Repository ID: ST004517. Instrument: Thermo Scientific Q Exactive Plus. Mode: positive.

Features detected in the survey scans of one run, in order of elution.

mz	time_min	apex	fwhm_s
384.7328	8.67	1.4e6	7
768.4581	8.67	5.7e5	4
503.2936	8.69	1.4e6	10
642.4180	8.69	1.0e6	3
492.2848	8.69	9.1e5	4
494.7803	8.73	5.0e5	9
408.2695	8.73	4.9e5	3
509.8034	8.76	3.7e6	7
501.2900	8.76	2.3e6	6
1048.6466	8.76	7.9e5	3
468.2492	8.76	7.7e5	4
547.3567	8.76	7.1e5	3
585.3636	8.76	6.5e5	9
290.1420	8.77	8.2e5	5
468.3066	8.78	9.6e5	4
474.3087	8.78	7.7e5	4
304.1739	8.78	5.4e5	6
309.2271	8.80	3.5e6	10
326.2537	8.80	1.2e6	10
514.2980	8.80	8.6e5	4
415.2593	8.82	3.4e6	4
406.7461	8.82	1.5e6	6
525.3068	8.82	1.3e6	10
290.1540	8.82	5.9e5	3
516.2987	8.84	1.1e6	4
335.1601	8.85	9.6e5	4
462.1968	8.85	4.9e5	14
531.8166	8.86	3.7e6	6
523.3033	8.86	2.2e6	5
1092.6732	8.86	7.0e5	5
569.3704	8.86	5.2e5	4
607.3769	8.86	5.1e5	9
557.8311	8.86	5.1e5	4
516.7934	8.86	5.0e5	8
475.2173	8.88	1.7e6	4
484.3015	8.88	5.7e5	7
520.2749	8.88	5.4e5	5
496.3216	8.89	6.0e5	4
512.9851	8.89	4.8e5	6
536.3112	8.92	6.8e5	4
262.1650	8.93	7.8e5	4
303.1703	8.94	2.7e6	6
281.1020	8.94	8.4e5	4
227.1278	8.94	7.0e5	4
324.2381	8.94	6.8e5	10
422.2489	8.94	5.5e5	11
267.1227	8.96	2.3e6	4
547.3196	8.96	1.2e6	9
420.2458	8.96	5.1e5	7
437.2724	8.97	3.3e6	4
553.8298	8.97	3.1e6	6
545.3161	8.97	1.7e6	5
428.7592	8.97	1.6e6	7
379.5714	8.97	1.4e6	4
390.9224	8.97	1.3e6	3
373.8959	8.97	1.2e6	3
1136.6993	8.97	8.3e5	3
385.2469	8.97	6.0e5	4
591.3838	8.97	5.4e5	3
249.1123	8.97	4.9e5	6
527.6605	8.98	5.0e5	6
285.1333	9.01	6.2e5	7
518.3348	9.01	5.9e5	5
558.3243	9.01	4.9e5	5
569.3330	9.04	1.2e6	9
506.2229	9.05	6.6e5	12
542.3359	9.05	4.9e5	6
519.2433	9.06	1.3e6	4
394.2469	9.08	3.3e6	4
399.9224	9.08	2.5e6	4
575.8431	9.08	2.4e6	6
388.5714	9.08	2.1e6	4
567.3297	9.08	1.4e6	5
1180.7262	9.08	6.5e5	3
395.5824	9.08	4.7e5	4
459.2856	9.09	3.5e6	4
376.1426	9.09	2.2e6	3
450.7723	9.09	1.5e6	6
444.2621	9.09	6.3e5	7
442.2590	9.09	5.0e5	6
580.3373	9.12	5.2e5	4
591.3458	9.16	9.1e5	9
604.3659	9.17	4.1e6	4
403.2466	9.17	3.5e6	4
597.8559	9.17	2.1e6	6
589.3426	9.17	1.2e6	5
410.2576	9.17	1.2e6	4
468.3066	9.19	6.9e5	8
255.0653	9.20	2.5e6	4
481.2986	9.21	2.8e6	6
472.7854	9.21	1.3e6	6
464.2724	9.21	5.3e5	6
466.2753	9.23	6.3e5	8
550.2490	9.23	6.3e5	11
563.2696	9.24	9.4e5	5
253.1509	9.24	5.8e5	3
626.3791	9.25	3.4e6	3
184.1153	9.25	1.1e6	5
436.6002	9.25	5.6e5	3
424.9331	9.27	2.4e6	6
619.8691	9.27	1.7e6	6
611.3557	9.27	9.6e5	5
613.3589	9.27	9.3e5	8
413.5820	9.27	8.6e5	4
407.9063	9.27	5.1e5	5
419.2576	9.28	8.7e5	4
852.5096	9.28	7.0e5	4
503.3114	9.33	3.0e6	6
494.7983	9.33	1.5e6	6
635.3716	9.33	8.3e5	8
486.2850	9.33	5.1e5	7
656.9053	9.35	3.9e6	4
648.3921	9.35	2.2e6	4
488.2881	9.35	6.5e5	7
451.2756	9.35	5.8e5	3
439.6084	9.36	4.0e6	6
650.3952	9.36	3.4e6	7
433.9329	9.36	1.4e6	6
641.8820	9.36	1.3e6	6
428.2573	9.36	1.3e6	5
422.5817	9.36	7.8e5	5
633.3687	9.36	7.5e5	4
279.1802	9.37	6.8e5	10
436.9291	9.39	5.7e5	4
607.2953	9.40	9.3e5	4
594.2752	9.40	6.7e5	10
678.9182	9.43	3.0e6	3
670.4049	9.43	1.6e6	3
473.6442	9.43	5.9e5	2
465.9509	9.43	5.1e5	3
525.3244	9.44	3.0e6	6
672.4080	9.44	2.8e6	6
448.6082	9.44	1.7e6	6
516.8111	9.44	1.2e6	6
663.8948	9.44	1.0e6	6
657.3845	9.44	7.3e5	8
655.3814	9.44	5.9e5	5
442.9326	9.45	1.7e6	4
437.2569	9.45	1.2e6	4
508.2979	9.45	5.5e5	6
136.0215	9.47	1.6e6	10
445.9292	9.47	6.3e5	4
510.3010	9.47	5.9e5	9
444.2681	9.47	4.7e5	8
451.6047	9.48	8.2e5	4
513.6568	9.48	4.7e5	9
613.2993	9.49	8.4e5	6
547.3560	9.49	5.0e5	3
700.9314	9.51	2.5e6	3
692.4181	9.51	1.2e6	3
679.3972	9.51	6.7e5	7
488.3202	9.51	6.2e5	2
480.6265	9.51	5.4e5	4
343.1657	9.51	5.0e5	4
463.2835	9.52	2.2e6	6
694.4211	9.52	1.8e6	6
685.9080	9.52	8.4e5	6
677.3943	9.52	5.0e5	4
457.6079	9.53	2.0e6	6
451.9323	9.53	1.4e6	4
458.9434	9.53	7.7e5	7
638.3014	9.53	6.0e5	10
547.3371	9.55	2.6e6	4
538.8240	9.55	1.0e6	6
651.3216	9.55	8.2e5	5
530.3107	9.55	5.1e5	6
466.2790	9.56	7.7e5	4
460.6045	9.56	6.5e5	3
532.3138	9.56	5.5e5	10
731.4576	9.59	3.1e6	3
722.9444	9.59	1.0e6	3
714.4312	9.59	5.7e5	4
222.1853	9.60	5.6e5	5
472.2834	9.61	1.9e6	5
477.9590	9.61	1.9e6	6
466.6078	9.61	1.3e6	5
716.4342	9.61	1.2e6	6
473.6187	9.63	8.3e5	7
480.9552	9.64	6.7e5	4
475.2799	9.64	4.6e5	4
569.3502	9.65	2.0e6	6
560.8370	9.65	8.1e5	6
753.4706	9.67	2.1e6	4
744.9571	9.67	6.1e5	4
492.6342	9.68	2.0e6	6
481.2835	9.68	1.4e6	5
738.4471	9.68	8.3e5	6
695.3476	9.68	7.2e5	4
486.9587	9.69	2.1e6	5
538.3371	9.69	5.5e5	4
488.2940	9.71	9.1e5	7
495.6306	9.71	7.5e5	3
682.3274	9.71	5.1e5	10
489.9553	9.71	5.0e5	3
775.4839	9.73	2.0e6	3
343.1914	9.73	6.4e5	4
766.9707	9.73	4.7e5	3
591.3632	9.75	1.8e6	6
582.8502	9.75	7.6e5	6
760.4605	9.75	6.8e5	6
501.6341	9.76	2.3e6	5
507.3098	9.76	2.3e6	6
495.9593	9.76	1.5e6	6
291.1703	9.76	5.1e5	6
576.3400	9.76	5.0e5	8
510.3063	9.78	6.7e5	4
504.6308	9.78	5.0e5	4
502.9694	9.79	9.4e5	7
797.4970	9.80	1.1e6	3
739.3740	9.80	6.1e5	4
521.9852	9.83	2.0e6	6
516.3096	9.83	1.9e6	5
613.3765	9.83	1.7e6	6
510.6350	9.83	1.4e6	6
604.8632	9.83	7.1e5	6
466.3162	9.83	5.4e5	4
726.3536	9.83	5.0e5	10
782.4737	9.83	4.8e5	6
517.6446	9.84	9.9e5	6
524.9813	9.86	6.8e5	4
519.3062	9.86	5.7e5	3
365.2045	9.87	1.0e6	5
819.5101	9.87	8.9e5	3
356.6911	9.87	4.6e5	5
426.1942	9.88	8.2e5	3
502.6749	9.88	7.6e5	24
409.2307	9.88	5.8e5	3
536.6604	9.90	2.2e6	6
530.9849	9.90	2.1e6	5
525.3097	9.90	1.5e6	5
442.3162	9.91	1.6e6	4
532.3196	9.91	9.8e5	6
371.2580	9.91	9.0e5	4
389.2685	9.91	7.6e5	4
539.6567	9.91	6.8e5	4
533.9814	9.91	5.0e5	4
800.4266	9.92	3.8e6	4
635.3893	9.92	1.5e6	5
626.8761	9.92	6.9e5	5
783.4003	9.92	4.5e5	4
293.1958	9.94	7.6e5	9
841.5230	9.94	7.2e5	4
452.3115	9.94	5.6e5	5
422.2282	9.95	1.1e6	3
770.3797	9.95	5.1e5	9
551.3357	9.96	1.8e6	6
545.6601	9.96	1.7e6	5
539.9846	9.96	1.3e6	4
429.6048	9.96	6.3e5	6
554.3324	9.98	6.5e5	4
548.6566	9.98	4.9e5	3
546.9950	9.99	9.8e5	6
423.7588	9.99	9.2e5	4
428.2666	9.99	8.5e5	4
428.0156	9.99	8.0e5	4
424.0098	9.99	7.8e5	3
414.1946	9.99	6.6e5	5
387.2175	10.00	1.7e6	4
444.2802	10.00	1.2e6	6
657.4025	10.00	1.2e6	5
863.5363	10.00	9.2e5	4
378.7042	10.00	7.5e5	5
429.2609	10.00	5.9e5	4
432.2719	10.00	5.8e5	3
648.8896	10.00	5.7e5	4
424.3056	10.00	5.6e5	3
431.2436	10.02	2.8e6	6
422.7303	10.02	1.4e6	6
414.2169	10.02	1.0e6	5
844.4527	10.03	2.7e6	4
566.0114	10.03	2.0e6	5
560.3358	10.03	1.9e6	5
554.6611	10.03	1.5e6	6
561.6702	10.03	8.9e5	6
330.1546	10.03	4.6e5	4
569.0076	10.04	5.1e5	3
579.3511	10.06	3.8e6	4
451.7919	10.06	1.6e6	3
452.0426	10.06	1.5e6	3
434.7654	10.06	1.3e6	4
439.0219	10.06	1.2e6	4
439.2728	10.06	1.2e6	3
435.0162	10.06	1.0e6	4
443.2785	10.06	9.7e5	3
885.5493	10.06	8.7e5	3
443.5294	10.06	8.6e5	3
447.5353	10.06	7.6e5	3
447.7860	10.06	6.4e5	3
814.4060	10.06	5.0e5	8
679.4155	10.07	6.5e5	6
384.2954	10.08	2.6e6	11
367.2690	10.08	1.4e6	13
575.0112	10.08	1.4e6	6
458.9552	10.08	1.2e6	6
353.2474	10.08	5.8e5	4
586.3620	10.10	4.0e6	6
580.6866	10.10	1.5e6	6
569.3362	10.10	1.2e6	6
442.3161	10.10	1.1e6	4
462.7982	10.11	4.2e6	3
463.0491	10.11	3.8e6	3
594.0264	10.11	3.1e6	4
450.0285	10.11	1.9e6	4
454.2850	10.11	1.8e6	3
409.2305	10.11	1.7e6	5
458.5417	10.11	1.7e6	4
450.2794	10.11	1.6e6	4
446.0227	10.11	1.5e6	4
445.7718	10.11	1.5e6	4
458.7925	10.11	1.4e6	4
454.5359	10.11	1.4e6	4
907.5624	10.11	7.4e5	4
463.5506	10.11	7.1e5	4
583.6827	10.11	4.7e5	4
444.7433	10.12	2.8e6	5
888.4789	10.12	1.5e6	4
436.2300	10.12	1.5e6	5
576.3457	10.12	1.0e6	6
400.7172	10.12	8.2e5	5
817.5816	10.14	1.3e6	3
426.3210	10.14	1.2e6	3
431.2765	10.14	1.1e6	3
839.5636	10.14	7.0e5	3
595.3620	10.15	2.0e6	6
589.6863	10.15	1.6e6	5
473.6306	10.15	1.6e6	5
584.0119	10.15	1.0e6	5
701.4285	10.15	6.1e5	5
333.1807	10.15	5.5e5	4
467.9552	10.15	4.9e5	6
461.0350	10.16	2.0e6	4
469.7990	10.16	2.0e6	4
457.0291	10.16	1.4e6	4
474.5568	10.16	1.3e6	4
591.0208	10.16	9.8e5	6
929.5753	10.16	8.7e5	3
470.3004	10.16	5.5e5	4
398.2746	10.16	5.4e5	11
452.3115	10.16	4.9e5	6
620.0527	10.18	3.5e6	4
614.3773	10.18	3.3e6	4
608.7017	10.18	2.5e6	4
469.5482	10.18	2.3e6	4
461.2857	10.18	2.2e6	4
465.5423	10.18	2.0e6	4
465.2916	10.18	2.0e6	4
456.7784	10.18	1.8e6	4
615.7126	10.20	3.4e6	6
256.1455	10.20	1.8e6	4
598.6874	10.20	8.4e5	6
476.2982	10.22	2.4e6	4
610.0373	10.22	1.3e6	6
604.3618	10.22	1.3e6	5
472.7940	10.22	5.0e5	4
466.7565	10.23	3.1e6	5
480.8055	10.23	2.4e6	4
480.5548	10.23	2.4e6	4
472.0415	10.23	2.4e6	4
634.7281	10.23	2.4e6	4
472.2925	10.23	2.3e6	4
629.0527	10.23	2.3e6	4
467.7848	10.23	2.2e6	4
476.5489	10.23	2.0e6	4
468.0358	10.23	1.9e6	4
431.2435	10.23	1.8e6	6
623.3772	10.23	1.7e6	4
485.5634	10.23	1.6e6	4
458.2432	10.23	1.6e6	4
488.6403	10.23	1.1e6	6
932.5051	10.23	9.4e5	4
951.5887	10.23	8.1e5	3
422.7302	10.23	7.6e5	6
481.3074	10.23	5.7e5	4
414.2171	10.23	5.6e5	6
723.4415	10.23	4.8e5	5
605.6962	10.24	7.7e5	6
376.2328	10.24	5.1e5	4
630.3881	10.26	2.6e6	6
624.7127	10.26	1.0e6	6
613.3629	10.26	6.7e5	6
119.0855	10.26	6.6e5	6
477.5506	10.27	1.3e6	5
477.3010	10.27	1.2e6	6
619.0371	10.27	9.5e5	4
460.2465	10.27	7.3e5	8
464.7808	10.27	6.1e5	4
479.5441	10.27	4.8e5	4
473.0436	10.27	4.7e5	6
655.0789	10.28	3.8e6	4
491.5612	10.28	2.8e6	4
483.2989	10.28	2.8e6	4
491.8121	10.28	2.6e6	4
487.5554	10.28	2.5e6	4
483.0481	10.28	2.5e6	4
487.3046	10.28	2.5e6	4
478.7914	10.28	2.2e6	4
496.5699	10.28	2.0e6	4
479.0423	10.28	1.9e6	4
649.4035	10.28	1.8e6	4
643.7280	10.28	1.8e6	4
